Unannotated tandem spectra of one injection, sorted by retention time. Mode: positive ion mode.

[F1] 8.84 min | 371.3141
129.050 [364] / 176.069 [264] / 229.102 [221] / 272.232 [342] / 283.260 [495] / 324.312 [999] / 325.323 [426] / 330.184 [234] / 368.405 [569] / 369.296 [602] / 369.420 [826] / 371.319 [231]

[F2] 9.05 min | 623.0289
216.926 [213] / 226.952 [147] / 331.952 [96] / 351.963 [116] / 393.967 [307] / 413.976 [180] / 455.991 [306] / 475.997 [233] / 477.990 [273] / 539.923 [98] / 540.006 [999] / 541.016 [104] / 558.011 [339] / 623.032 [768]

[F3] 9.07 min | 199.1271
148.974 [146] / 150.941 [34] / 150.973 [50] / 153.051 [64] / 153.090 [92] / 154.049 [46] / 154.162 [47] / 155.030 [63] / 169.040 [90] / 169.078 [133] / 181.080 [63] / 181.118 [999] / 182.112 [172] / 183.116 [62]

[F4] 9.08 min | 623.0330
216.920 [188] / 226.951 [203] / 331.948 [290] / 351.961 [222] / 393.970 [280] / 413.978 [221] / 415.963 [171] / 455.987 [267] / 475.996 [307] / 477.981 [774] / 540.004 [999] / 541.012 [319] / 558.018 [509] / 623.035 [989]

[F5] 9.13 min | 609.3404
176.069 [62] / 202.997 [48] / 208.894 [43] / 216.923 [63] / 218.916 [65] / 232.131 [45] / 255.228 [39] / 270.973 [39] / 283.262 [148] / 393.298 [63] / 607.285 [44] / 607.329 [38] / 607.403 [38] / 609.342 [999]

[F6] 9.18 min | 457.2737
135.005 [193] / 188.139 [66] / 206.886 [71] / 240.920 [57] / 288.222 [58] / 313.170 [78] / 440.422 [76] / 455.322 [65] / 457.277 [999]

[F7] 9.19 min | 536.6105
206.898 [85] / 208.888 [36] / 216.903 [71] / 216.926 [146] / 218.922 [48] / 223.891 [38] / 282.978 [40] / 283.261 [49] / 284.292 [55] / 284.322 [44] / 311.229 [41] / 311.287 [39] / 534.372 [43] / 536.611 [999]

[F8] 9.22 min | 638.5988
135.005 [52] / 158.961 [97] / 175.029 [61] / 218.921 [61] / 226.952 [94] / 267.161 [49] / 283.258 [999] / 284.256 [131] / 311.205 [62] / 311.292 [721] / 312.291 [228] / 320.853 [61] / 393.290 [44] / 636.556 [57]

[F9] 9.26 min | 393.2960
132.990 [37] / 160.963 [22] / 175.017 [23] / 206.902 [37] / 208.893 [29] / 220.099 [27] / 269.131 [24] / 281.174 [138] / 282.168 [28] / 391.185 [51] / 391.398 [39] / 393.296 [999]

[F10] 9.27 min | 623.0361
125.992 [116] / 216.925 [191] / 226.951 [226] / 351.965 [165] / 393.956 [244] / 413.980 [268] / 415.966 [145] / 455.983 [193] / 475.998 [299] / 477.986 [331] / 540.010 [999] / 558.012 [332] / 621.408 [131] / 623.041 [624]

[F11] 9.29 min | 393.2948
134.102 [37] / 162.058 [25] / 185.122 [41] / 196.857 [25] / 208.128 [26] / 281.164 [208] / 282.188 [50] / 304.242 [28] / 320.107 [30] / 345.336 [32] / 391.271 [33] / 393.296 [999]

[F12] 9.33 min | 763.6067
135.005 [55] / 158.963 [29] / 200.951 [33] / 216.917 [96] / 218.921 [82] / 226.919 [26] / 226.952 [165] / 281.177 [39] / 294.936 [27] / 393.178 [32] / 393.295 [999] / 394.296 [133] / 395.301 [49] / 761.580 [30]

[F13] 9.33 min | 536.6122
158.947 [38] / 196.867 [59] / 206.896 [54] / 216.917 [162] / 218.922 [48] / 256.257 [91] / 282.285 [65] / 284.329 [69] / 294.239 [39] / 311.125 [39] / 311.298 [112] / 380.925 [41] / 533.450 [48] / 536.611 [999]

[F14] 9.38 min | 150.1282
96.081 [467] / 98.084 [407] / 105.067 [346] / 107.073 [999] / 122.096 [517] / 123.969 [531] / 124.962 [460] / 125.106 [335] / 132.080 [285] / 135.097 [243] / 142.182 [289]

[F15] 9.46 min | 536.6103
119.976 [42] / 135.002 [61] / 171.101 [47] / 175.040 [43] / 176.054 [41] / 208.884 [71] / 216.923 [142] / 238.092 [42] / 252.275 [50] / 256.263 [72] / 264.260 [141] / 282.277 [44] / 284.343 [46] / 536.615 [999]

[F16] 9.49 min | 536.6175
184.942 [42] / 196.854 [57] / 212.999 [34] / 216.916 [74] / 218.917 [47] / 226.964 [44] / 256.263 [61] / 282.280 [45] / 283.257 [48] / 284.321 [89] / 311.253 [43] / 311.307 [47] / 343.192 [37] / 536.612 [999]

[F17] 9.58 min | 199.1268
148.978 [177] / 150.977 [72] / 153.037 [54] / 153.081 [57] / 154.055 [69] / 154.151 [61] / 155.029 [79] / 156.177 [62] / 169.041 [185] / 169.081 [337] / 170.052 [57] / 173.039 [81] / 181.116 [999] / 182.122 [198]

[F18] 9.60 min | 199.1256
121.024 [45] / 123.033 [53] / 137.054 [76] / 150.974 [58] / 153.046 [105] / 153.082 [80] / 155.056 [53] / 156.177 [46] / 169.076 [206] / 170.088 [46] / 173.043 [45] / 181.077 [90] / 181.116 [999] / 182.114 [124]

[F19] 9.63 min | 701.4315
158.954 [106] / 176.042 [72] / 176.068 [75] / 185.114 [270] / 216.918 [153] / 226.954 [194] / 311.293 [95] / 393.306 [112] / 645.253 [137] / 645.359 [999] / 646.357 [435] / 647.331 [70] / 647.379 [112] / 699.524 [86]

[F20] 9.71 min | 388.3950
101.045 [55] / 107.069 [51] / 184.973 [71] / 260.232 [65] / 262.180 [54] / 301.296 [66] / 320.295 [50] / 344.361 [67] / 386.370 [97] / 388.395 [999]

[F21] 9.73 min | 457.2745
156.044 [35] / 162.128 [37] / 184.978 [56] / 189.066 [30] / 224.890 [35] / 244.844 [35] / 356.189 [36] / 360.159 [31] / 457.276 [999]

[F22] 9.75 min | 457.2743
135.003 [71] / 185.114 [37] / 191.029 [43] / 313.140 [50] / 455.384 [44] / 457.274 [999]

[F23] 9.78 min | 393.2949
132.987 [43] / 134.094 [34] / 191.027 [41] / 211.008 [34] / 227.054 [26] / 260.158 [24] / 275.144 [26] / 281.171 [176] / 333.262 [24] / 345.314 [29] / 390.283 [25] / 393.295 [999]

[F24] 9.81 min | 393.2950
121.990 [29] / 132.986 [29] / 134.096 [33] / 175.035 [31] / 177.013 [38] / 188.017 [32] / 190.017 [41] / 252.241 [32] / 281.140 [61] / 281.174 [112] / 291.945 [31] / 391.239 [34] / 393.298 [999]

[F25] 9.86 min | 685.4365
685.145 [7] / 685.434 [999]

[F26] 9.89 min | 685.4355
685.435 [999]

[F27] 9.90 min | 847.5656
185.115 [999] / 186.116 [85] / 187.120 [21] / 188.163 [95] / 685.436 [532] / 686.349 [45] / 686.446 [241] / 687.385 [28] / 687.445 [47]

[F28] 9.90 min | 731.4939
158.969 [62] / 206.892 [45] / 226.952 [114] / 393.295 [70] / 551.334 [59] / 607.386 [50] / 685.439 [61] / 686.280 [34] / 686.341 [76] / 686.436 [495] / 687.307 [66] / 687.445 [999] / 688.448 [257] / 689.399 [38]

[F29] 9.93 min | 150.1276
107.068 [652] / 112.095 [261] / 122.067 [449] / 122.099 [999] / 125.114 [427] / 134.091 [250] / 135.105 [300] / 150.130 [963]

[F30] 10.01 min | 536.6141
148.934 [519] / 158.966 [525] / 161.016 [538] / 204.057 [564] / 241.158 [506] / 282.279 [999] / 284.324 [596] / 299.289 [487] / 533.367 [525]

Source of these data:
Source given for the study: animalia
Instrument: maXis
Preparation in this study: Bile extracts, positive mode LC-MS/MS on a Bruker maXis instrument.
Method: positive mode LC-MS/MS, maXis
Material: feces
Project: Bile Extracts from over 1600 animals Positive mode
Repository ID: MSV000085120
